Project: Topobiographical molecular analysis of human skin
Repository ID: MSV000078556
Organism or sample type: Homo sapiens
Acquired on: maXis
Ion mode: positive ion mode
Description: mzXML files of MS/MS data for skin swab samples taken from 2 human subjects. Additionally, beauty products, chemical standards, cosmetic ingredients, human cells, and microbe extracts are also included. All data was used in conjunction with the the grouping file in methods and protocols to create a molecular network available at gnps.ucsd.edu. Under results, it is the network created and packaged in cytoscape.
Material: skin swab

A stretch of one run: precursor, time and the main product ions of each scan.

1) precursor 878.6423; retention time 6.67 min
# ProductMz,Rel. Int. %
878.641,100
861.609,9
862.622,6
131.066,3
863.616,3
133.080,3
641.417,3
796.544,3
177.111,2
311.258,2
221.138,2
414.117,2
183.212,2
561.322,2
125.097,2
572.294,2
876.464,2
117.093,2

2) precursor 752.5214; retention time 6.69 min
# ProductMz,Rel. Int. %
752.520,100
748.564,10
749.566,9
731.539,4
750.439,3
750.571,2
750.383,2
567.202,2
355.275,2
708.486,2
211.059,2

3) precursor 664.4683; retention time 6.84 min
# ProductMz,Rel. Int. %
664.468,100
365.134,5
184.072,4
325.200,4
661.523,4
660.522,4
649.412,4
337.103,3
366.142,3
163.074,3
583.453,3
95.088,2
124.993,2
152.114,2
661.419,2
105.072,2
163.122,2
507.375,2

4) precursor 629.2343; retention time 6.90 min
# ProductMz,Rel. Int. %
629.233,100
149.056,5
393.870,4
261.110,4
163.072,3
164.077,3
337.101,3
411.362,3
428.172,3
627.402,3
297.183,3
453.275,3
119.089,3
135.114,3
412.365,3
482.091,3
146.093,3
297.210,3

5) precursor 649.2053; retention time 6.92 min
# ProductMz,Rel. Int. %
337.103,100
338.108,34
649.205,31
365.133,18
647.389,13
227.124,13
339.110,11
647.436,11
597.434,10
275.171,8
518.234,8
563.342,8
645.400,8
256.193,8
440.365,8
510.286,8
177.110,7
347.233,7

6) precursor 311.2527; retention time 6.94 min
# ProductMz,Rel. Int. %
311.255,100
149.057,7
215.992,7
131.046,6
127.113,6
245.928,6
149.134,5
193.124,5
287.684,5
153.126,5
277.071,5
309.256,5
155.105,4
191.179,4
195.184,4
209.151,4
240.153,4
309.134,4

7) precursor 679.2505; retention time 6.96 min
# ProductMz,Rel. Int. %
365.135,100
337.105,50
366.137,35
338.105,16
677.475,11
435.317,7
677.415,7
126.095,5
227.128,4
498.376,4

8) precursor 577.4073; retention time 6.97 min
# ProductMz,Rel. Int. %
397.345,100
575.413,85
398.348,34
577.411,25
337.104,16
415.357,13
365.133,10
399.347,9
416.361,8
261.105,8
383.335,6
338.103,6
145.102,5
501.299,5
105.068,5
191.063,4
339.227,4
496.281,4

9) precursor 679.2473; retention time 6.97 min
# ProductMz,Rel. Int. %
365.134,100
337.103,49
366.138,22
338.106,10
133.082,5
663.452,5
676.469,5

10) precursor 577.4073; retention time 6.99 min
# ProductMz,Rel. Int. %
397.346,100
575.412,85
398.347,21
415.356,15
577.409,15
337.102,14
229.151,12
365.130,11
285.169,10
399.353,10
107.047,10
303.197,9
109.101,9
261.108,9
495.373,7
524.240,7
208.212,6
321.201,6

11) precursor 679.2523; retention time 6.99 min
# ProductMz,Rel. Int. %
365.134,100
337.104,52
366.136,15
338.109,10
676.474,6
275.204,6
667.980,6
677.434,6
667.476,5
95.086,5
339.112,5
367.139,5
285.272,5
664.459,4

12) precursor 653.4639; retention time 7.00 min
# ProductMz,Rel. Int. %
337.103,100
653.462,61
338.105,21
365.131,10
199.121,7
155.098,7
644.947,6
313.157,6
651.399,6
133.084,6
339.103,5
335.209,4

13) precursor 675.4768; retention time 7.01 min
# ProductMz,Rel. Int. %
365.134,100
337.104,54
675.475,17
366.139,17
163.073,15
133.084,11
673.426,10
338.102,8
149.062,7
387.234,5
656.470,5
659.440,5
147.110,4
265.162,4
109.102,4
289.170,4
432.230,4

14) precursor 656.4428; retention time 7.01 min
# ProductMz,Rel. Int. %
653.463,100
656.439,99
653.963,79
654.464,57
133.083,30
365.132,27
313.165,23
645.453,22
337.100,19
177.114,16
421.235,15
227.125,15
235.203,14
146.092,14
175.096,14
387.247,12
654.906,12
621.434,12

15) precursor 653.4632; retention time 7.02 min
# ProductMz,Rel. Int. %
337.103,100
338.105,18
653.463,17
365.132,9
575.400,9
366.144,6
133.085,5
147.119,5
635.437,4

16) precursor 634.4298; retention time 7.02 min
# ProductMz,Rel. Int. %
631.446,100
631.952,82
631.240,78
634.427,72
632.451,50
337.101,39
133.084,27
632.243,27
622.929,25
177.106,21
262.111,13
443.346,13
413.134,11
217.203,10
144.077,10
243.125,10
526.103,10
614.889,10

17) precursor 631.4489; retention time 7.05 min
# ProductMz,Rel. Int. %
629.235,100
261.109,35
409.124,30
507.199,12
262.111,9
631.443,7
410.128,6
508.199,5

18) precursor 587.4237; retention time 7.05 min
# ProductMz,Rel. Int. %
587.422,100
579.408,15
133.085,13
578.910,12
117.089,6
177.108,6
579.914,6
581.385,6
215.090,4
285.286,4
419.216,4
429.419,4
102.066,4
123.082,4
124.083,4
261.915,4
297.163,4
335.224,4

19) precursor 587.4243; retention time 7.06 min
# ProductMz,Rel. Int. %
587.420,100
578.905,24
133.085,15
579.409,12
221.139,11
177.109,8
580.414,7
584.462,7
579.918,6
585.367,6
422.244,6
283.190,6
311.255,6
96.091,5
296.207,5
375.193,4
112.081,4
239.147,4

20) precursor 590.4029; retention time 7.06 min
# ProductMz,Rel. Int. %
587.922,100
590.400,74
587.424,73
588.430,57
578.909,31
337.101,28
177.110,19
133.086,17
221.140,15
377.204,13
588.354,13
117.089,13
581.889,12
581.383,12
579.409,12
113.064,10
166.094,10
416.284,8

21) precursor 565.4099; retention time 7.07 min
# ProductMz,Rel. Int. %
565.409,100
556.897,30
557.394,17
559.372,16
133.084,12
557.902,10
177.117,8
377.206,7
333.183,6
102.067,6
558.403,5
329.303,5
285.273,4
295.687,4
166.091,4
563.368,4
450.777,4
232.125,4

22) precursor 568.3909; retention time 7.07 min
# ProductMz,Rel. Int. %
568.387,100
565.913,66
565.409,62
566.415,38
556.898,21
559.873,19
557.395,17
559.375,14
133.084,12
333.178,10
558.403,10
557.902,8
472.277,7
285.279,7
560.380,7
377.218,7
177.110,6
211.093,6

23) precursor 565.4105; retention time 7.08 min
# ProductMz,Rel. Int. %
565.409,100
556.897,23
133.083,15
557.396,15
557.899,10
559.372,10
563.355,8
559.878,5
177.110,4
285.280,4
124.081,4
563.418,3
131.069,3
375.200,3
558.390,3
427.066,3
117.092,3
443.294,3

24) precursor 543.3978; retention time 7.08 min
# ProductMz,Rel. Int. %
543.397,100
534.884,33
535.386,17
537.357,12
537.863,9
535.884,8
133.083,7
337.098,6
509.996,5
436.771,4
177.110,4
298.171,4
333.180,4
124.079,3
320.181,3
515.354,3
541.410,2
529.821,2

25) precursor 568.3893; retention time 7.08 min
# ProductMz,Rel. Int. %
565.409,100
566.408,80
568.387,69
565.909,51
556.891,36
557.401,21
559.371,19
557.903,15
133.084,12
559.875,10
221.138,9
458.784,8
295.687,8
565.345,8
314.267,7
560.371,7
254.145,7
289.164,7

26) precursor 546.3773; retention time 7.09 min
# ProductMz,Rel. Int. %
546.375,100
543.897,91
543.396,81
544.397,46
534.881,40
537.853,34
535.387,31
133.083,23
537.362,20
535.885,17
177.113,15
377.215,11
285.276,9
375.205,9
526.378,8
536.398,8
124.078,8
337.106,8

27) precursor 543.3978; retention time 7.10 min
# ProductMz,Rel. Int. %
543.397,100
534.882,30
535.384,23
537.361,8
537.862,7
525.362,7
133.084,6
535.891,6
124.078,4
134.089,4
102.067,4
377.210,4
285.277,3
541.861,3
295.690,3
471.328,3
527.379,3
519.001,3

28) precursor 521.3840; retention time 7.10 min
# ProductMz,Rel. Int. %
521.385,100
512.871,62
513.369,24
515.846,16
133.084,14
515.349,13
513.874,10
177.110,8
414.767,5
415.268,5
417.243,4
516.346,4
333.183,4
518.624,4
286.720,4
399.278,4
111.067,4
144.074,4

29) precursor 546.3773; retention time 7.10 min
# ProductMz,Rel. Int. %
546.375,100
543.897,86
543.396,74
535.378,52
534.880,43
537.356,27
537.863,26
544.400,25
377.213,18
337.099,16
535.888,15
133.083,13
526.372,11
102.069,11
509.362,11
329.306,10
538.364,10
177.110,10

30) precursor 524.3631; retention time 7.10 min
# ProductMz,Rel. Int. %
524.363,100
521.383,69
521.886,66
522.387,48
513.370,42
515.349,38
512.871,35
515.851,35
133.086,33
513.868,22
417.233,12
516.344,12
177.111,11
514.376,10
102.067,9
377.217,9
521.208,8
265.156,7

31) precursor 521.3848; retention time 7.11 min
# ProductMz,Rel. Int. %
521.383,100
512.871,51
513.374,32
515.346,18
515.852,13
513.874,9
133.085,6
417.242,6
298.164,5
514.364,4
516.359,4
177.112,4
417.740,4
505.360,4
295.694,3
415.260,3
490.848,3
131.066,3

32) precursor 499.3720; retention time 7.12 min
# ProductMz,Rel. Int. %
499.370,100
490.856,92
493.335,44
491.357,39
493.836,17
133.085,17
491.855,15
177.108,11
392.749,10
492.355,7
353.215,7
393.247,6
494.348,6
295.687,6
384.736,6
395.232,6
371.788,5
117.090,5

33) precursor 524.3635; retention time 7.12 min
# ProductMz,Rel. Int. %
524.364,100
521.883,95
521.383,90
513.370,56
522.383,46
512.869,46
515.349,35
513.871,27
515.846,24
133.083,21
333.185,14
521.211,12
221.136,12
414.759,11
254.139,11
509.384,11
516.853,11
419.216,9

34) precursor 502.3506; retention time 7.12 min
# ProductMz,Rel. Int. %
493.335,100
499.372,88
502.350,72
499.871,69
491.358,61
490.855,56
493.840,52
500.373,36
491.859,22
133.084,16
177.112,14
276.151,11
329.302,11
221.136,10
494.338,10
102.067,8
254.140,8
317.692,8

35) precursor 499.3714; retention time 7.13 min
# ProductMz,Rel. Int. %
499.371,100
490.857,78
491.360,31
493.337,22
491.860,16
493.835,14
133.084,9
494.341,7
384.232,6
393.251,6
285.279,5
395.224,5
392.744,5
221.136,4
482.345,4
482.854,4
437.334,4
177.112,3

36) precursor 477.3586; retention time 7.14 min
# ProductMz,Rel. Int. %
468.844,100
477.356,67
469.344,50
471.323,33
469.845,16
471.824,16
133.085,12
362.217,9
102.066,9
370.731,8
373.212,7
350.273,6
470.346,6
276.157,5
333.187,5
373.707,5
472.324,5
377.217,5

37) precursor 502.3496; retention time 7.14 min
# ProductMz,Rel. Int. %
502.347,100
499.370,91
490.858,80
493.334,76
491.359,67
499.871,65
493.832,30
500.371,29
491.861,25
494.336,22
392.746,21
482.343,15
329.299,13
377.206,13
199.121,13
177.109,13
395.727,13
395.223,12

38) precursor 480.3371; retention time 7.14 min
# ProductMz,Rel. Int. %
471.322,100
468.844,97
480.336,80
469.345,66
471.824,64
477.359,49
477.857,29
478.358,24
133.084,23
469.844,17
470.352,15
285.278,13
373.210,12
177.113,11
370.737,10
352.252,9
221.134,9
124.078,8

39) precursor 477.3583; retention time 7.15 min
# ProductMz,Rel. Int. %
468.841,100
469.345,74
477.357,59
471.322,58
471.823,28
469.847,20
133.084,13
472.329,10
370.733,9
373.210,8
295.691,6
221.137,6
470.345,6
460.329,6
177.111,5
102.068,5
362.218,5
241.131,5

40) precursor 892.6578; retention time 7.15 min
# ProductMz,Rel. Int. %
892.656,100
875.628,8
876.635,5
285.276,4
131.071,3
175.127,2
117.097,2
265.187,2
386.389,2
115.077,2
296.101,2
329.304,2
146.091,2
221.147,2
275.197,2
699.466,2
179.123,1
455.241,1

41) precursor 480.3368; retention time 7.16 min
# ProductMz,Rel. Int. %
471.323,100
469.344,74
480.335,52
468.844,48
471.822,35
133.084,33
469.848,29
477.354,22
477.854,20
177.110,19
472.821,15
478.360,15
373.211,13
470.337,12
472.324,12
254.137,11
197.224,10
141.112,10

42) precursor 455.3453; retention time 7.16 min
# ProductMz,Rel. Int. %
446.832,100
449.309,64
455.346,54
447.333,42
449.810,40
340.206,15
447.833,15
348.719,14
325.287,12
438.317,11
351.196,11
221.135,10
450.310,10
133.086,8
188.099,7
295.692,7
450.815,6
437.239,6

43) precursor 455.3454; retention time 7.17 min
# ProductMz,Rel. Int. %
446.831,100
455.347,76
447.332,60
449.306,46
449.810,36
447.837,28
325.287,18
340.709,13
177.107,11
245.225,11
351.191,11
340.211,10
436.368,9
115.075,8
133.086,8
271.208,8
439.327,8
221.139,7

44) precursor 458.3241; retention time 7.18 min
# ProductMz,Rel. Int. %
449.307,100
449.812,61
447.332,51
458.323,44
446.829,39
455.346,24
455.843,22
447.836,16
450.307,16
456.351,14
351.199,13
448.325,11
166.089,9
371.789,9
266.173,9
133.084,9
340.707,9
254.145,9

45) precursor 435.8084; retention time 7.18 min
# ProductMz,Rel. Int. %
427.295,100
435.807,90
424.819,59
427.798,54
425.319,50
428.293,31
329.190,23
416.299,21
417.346,21
425.819,21
221.137,14
232.131,13
318.200,13
433.327,13
376.203,12
330.187,12
329.306,11
329.680,11

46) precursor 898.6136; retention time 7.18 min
# ProductMz,Rel. Int. %
898.615,100
895.669,44
709.300,23
471.300,21
333.205,20
125.099,19
788.369,19
607.433,19
727.408,19
325.127,18
896.678,18
649.301,17
655.389,17
895.125,17
108.085,16
115.073,16
137.097,16
245.021,16

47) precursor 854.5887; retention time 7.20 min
# ProductMz,Rel. Int. %
854.586,100
850.636,23
289.129,14
852.540,13
381.170,11
851.565,11
852.647,11
647.417,11
835.578,11
133.084,10
457.182,10
649.397,10
202.112,10
255.103,10
273.077,10
369.156,10
327.191,9
642.878,9

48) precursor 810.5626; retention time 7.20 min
# ProductMz,Rel. Int. %
810.561,100
806.609,16
807.618,7
808.581,2
483.354,2
365.128,2
789.576,2
792.572,2
621.379,2
288.163,2
471.287,2
664.403,2
808.627,2
754.510,2
451.330,2
184.068,2
247.129,2
311.079,2

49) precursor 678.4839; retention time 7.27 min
# ProductMz,Rel. Int. %
678.483,100
365.134,77
337.103,40
366.137,21
674.522,13
338.108,9
675.538,6
675.457,3
657.499,3

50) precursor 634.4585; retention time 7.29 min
# ProductMz,Rel. Int. %
634.456,100
631.423,5
133.084,4
614.475,4
337.098,3
264.854,3
630.493,3
632.501,3
631.502,3
632.438,3
321.131,3
198.102,3
613.472,3
331.091,2
627.819,2
125.102,2
399.241,2
497.549,2

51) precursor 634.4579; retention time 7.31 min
# ProductMz,Rel. Int. %
634.454,100
365.131,31
632.487,23
337.101,17
133.091,16
227.085,15
614.409,15
631.418,15
230.196,14
252.166,14
362.744,14
189.152,13
583.458,13
595.133,13
631.456,13
632.335,13
632.685,13
152.111,13

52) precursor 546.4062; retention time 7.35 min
# ProductMz,Rel. Int. %
546.404,100
544.399,13
543.363,12
365.137,12
97.098,11
106.075,10
234.113,10
321.210,10
123.095,10
133.084,10
381.155,10
511.149,10
519.018,10
236.204,9
426.967,9
491.360,9
112.048,9
121.098,9

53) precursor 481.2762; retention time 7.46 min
# ProductMz,Rel. Int. %
481.275,100
466.385,13
227.130,9
102.053,8
464.403,8
155.001,7
107.048,7
271.241,7
444.373,7
461.360,7
107.083,7
235.081,7
345.032,7
436.377,7
225.055,7
361.238,7
95.050,6
141.113,6

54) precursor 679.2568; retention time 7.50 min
# ProductMz,Rel. Int. %
365.133,100
337.103,52
366.137,23
338.105,17
367.139,5
339.103,5
629.449,4

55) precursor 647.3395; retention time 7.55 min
# ProductMz,Rel. Int. %
647.337,100
337.103,58
527.387,14
255.039,12
239.085,10
335.184,10
142.940,10
567.411,9
611.430,8
561.779,7
143.079,7
277.193,7
365.137,7
427.349,7
141.130,7
155.115,7
283.116,7
297.107,7

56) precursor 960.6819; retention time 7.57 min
# ProductMz,Rel. Int. %
960.678,100
309.277,49
310.283,21
957.637,14
944.675,7
944.614,7
491.337,7
261.108,6
838.489,6
943.653,6
606.855,6
129.071,6
327.173,6
109.094,6
277.097,6
583.300,6
925.458,6
221.144,5

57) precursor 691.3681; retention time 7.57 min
# ProductMz,Rel. Int. %
691.366,100
571.415,30
483.358,9
572.415,8
365.132,7
397.243,7
587.395,7
655.475,7
689.504,7
338.103,7
189.076,6
219.138,6
688.326,6
196.178,6
321.238,6
555.318,6
110.074,6
227.110,6

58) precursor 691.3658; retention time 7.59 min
# ProductMz,Rel. Int. %
691.363,100
571.418,29
365.132,15
337.094,13
366.129,13
689.422,11
689.481,11
572.425,11
361.231,10
689.440,10
267.161,8
612.476,8
678.436,8
177.106,7
269.283,7
285.282,7
317.706,7
611.470,7

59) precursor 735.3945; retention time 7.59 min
# ProductMz,Rel. Int. %
735.392,100
615.447,53
733.515,13
142.943,12
571.417,11
616.442,10
571.467,9
451.324,9
716.483,9
202.177,9
635.445,8
732.500,8
152.155,8
141.119,8
193.094,8
361.295,8
471.395,8
556.447,8

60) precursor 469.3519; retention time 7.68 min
# ProductMz,Rel. Int. %
469.351,100
213.110,9
157.085,8
449.387,7
239.144,7
111.081,6
175.092,5
266.253,4
239.231,4
177.084,4
411.324,4
269.208,4
139.075,4
431.361,4
181.124,3
227.019,3
230.202,3
262.121,3
